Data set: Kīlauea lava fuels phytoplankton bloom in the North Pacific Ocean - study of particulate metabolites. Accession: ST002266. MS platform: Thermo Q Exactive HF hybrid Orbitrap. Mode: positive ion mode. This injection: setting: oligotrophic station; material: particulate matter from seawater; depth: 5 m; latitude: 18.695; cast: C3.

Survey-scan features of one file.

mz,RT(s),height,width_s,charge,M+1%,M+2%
112.037,544,4.1e4,8,-,-,-
196.152,544,4.1e4,13,-,-,-
99.014,544,3.3e4,6,-,-,-
147.031,545,5.1e5,497,-,-,-
95.044,545,3.9e5,12,-,-,-
209.077,545,9.1e4,7,-,-,-
299.200,545,4.0e4,3,-,-,-
186.222,545,1.2e5,5,-,-,-
273.106,545,4.9e4,4,-,-,-
183.988,545,4.0e4,4,-,-,-
102.092,545,8.7e4,4,-,-,-
111.522,545,5.6e4,5,-,-,-
275.449,545,5.1e4,3,-,-,-
319.154,545,3.4e4,2,-,-,-
147.984,546,2.9e5,19,-,-,-
200.991,546,4.1e4,4,-,-,-
95.050,547,2.0e5,5,-,-,-
103.532,547,5.4e4,13,-,-,-
180.574,547,3.8e4,7,-,-,-
167.070,547,3.6e4,6,-,-,-
183.988,547,3.5e4,2,-,-,-
339.300,547,3.4e4,3,-,-,-
223.012,547,3.8e4,24,-,-,-
272.222,548,9.1e4,3,-,-,-
254.211,548,6.7e4,2,-,-,-
376.259,548,3.6e4,2,-,-,-
188.563,548,1.9e5,2,-,-,-
147.008,548,3.6e4,67,-,-,-
199.988,549,7.1e5,5,1,5,-
227.200,549,1.1e5,3,-,-,-
209.190,549,4.9e4,5,-,-,-
102.301,549,3.5e4,20,-,-,-
188.563,550,1.9e5,2,-,-,-
111.021,551,4.6e5,3,-,-,-
102.533,551,3.7e5,223,-,-,-
156.991,551,1.7e5,4,-,-,-
200.991,551,3.9e4,7,-,-,-
197.020,551,6.0e4,35,-,-,-
269.211,551,3.5e4,4,-,-,-
297.206,551,3.3e4,3,-,-,-
141.014,551,9.1e4,327,-,-,-
222.636,551,4.9e4,3,-,-,-
111.522,552,5.0e4,4,-,-,-
183.988,552,3.4e4,3,-,-,-
98.512,552,4.1e5,31,-,-,-
318.300,552,5.0e5,3,1,21,-
102.092,552,7.8e4,4,-,-,-
188.563,553,2.0e5,2,-,-,-
156.991,553,1.7e5,3,-,-,-
122.536,553,3.6e4,30,-,-,-
295.190,553,7.8e4,4,-,-,-
285.133,553,3.4e4,2,-,-,-
143.011,553,2.7e5,420,-,-,-
414.285,553,3.6e4,2,-,-,-
111.021,554,4.6e5,4,-,-,-
95.050,554,1.8e5,7,-,-,-
288.253,554,7.1e4,3,-,-,-
341.196,554,5.5e4,3,-,-,-
102.092,554,7.9e4,1,-,-,-
321.242,554,4.9e4,2,-,-,-
295.227,554,3.9e4,3,-,-,-
122.558,554,3.3e4,10,-,-,-
209.077,555,7.2e4,3,-,-,-
279.232,555,6.2e4,6,-,-,-
102.092,556,8.1e4,4,-,-,-
342.264,556,6.3e4,3,-,-,-
111.021,556,4.4e5,1,-,-,-
209.077,556,8.3e4,18,-,-,-
102.042,556,5.3e4,20,-,-,-
156.991,557,1.9e5,10,-,-,-
271.190,557,5.7e4,3,-,-,-
111.522,557,3.9e4,5,-,-,-
218.157,557,3.5e4,35,-,-,-
111.020,557,4.3e5,2,-,-,-
188.563,557,1.8e5,3,-,-,-
124.041,557,1.5e5,15,-,-,-
183.988,557,3.3e4,5,-,-,-
244.263,558,7.5e4,4,-,-,-
415.211,558,3.6e4,3,-,-,-
278.910,558,8.9e4,379,-,-,-
102.043,558,4.3e4,6,-,-,-
95.049,558,1.4e5,1,-,-,-
140.011,558,4.6e4,9,-,-,-
267.172,558,4.0e4,8,-,-,-
135.097,558,3.4e4,4,-,-,-
101.769,559,3.6e4,15,-,-,-
183.988,559,3.3e4,7,-,-,-
98.985,559,8.6e4,12,-,-,-
122.537,560,3.3e4,3,-,-,-
95.044,560,3.5e5,37,-,-,-
111.021,561,4.5e5,4,-,-,-
188.563,561,2.0e5,6,-,-,-
102.092,561,7.1e4,4,-,-,-
321.242,561,5.5e4,4,-,-,-
111.522,561,4.0e4,4,-,-,-
254.248,561,8.8e4,4,-,-,-
227.200,561,7.3e4,3,-,-,-
200.237,561,4.0e4,4,-,-,-
209.190,561,3.5e4,3,-,-,-
102.026,562,4.4e4,3,-,-,-
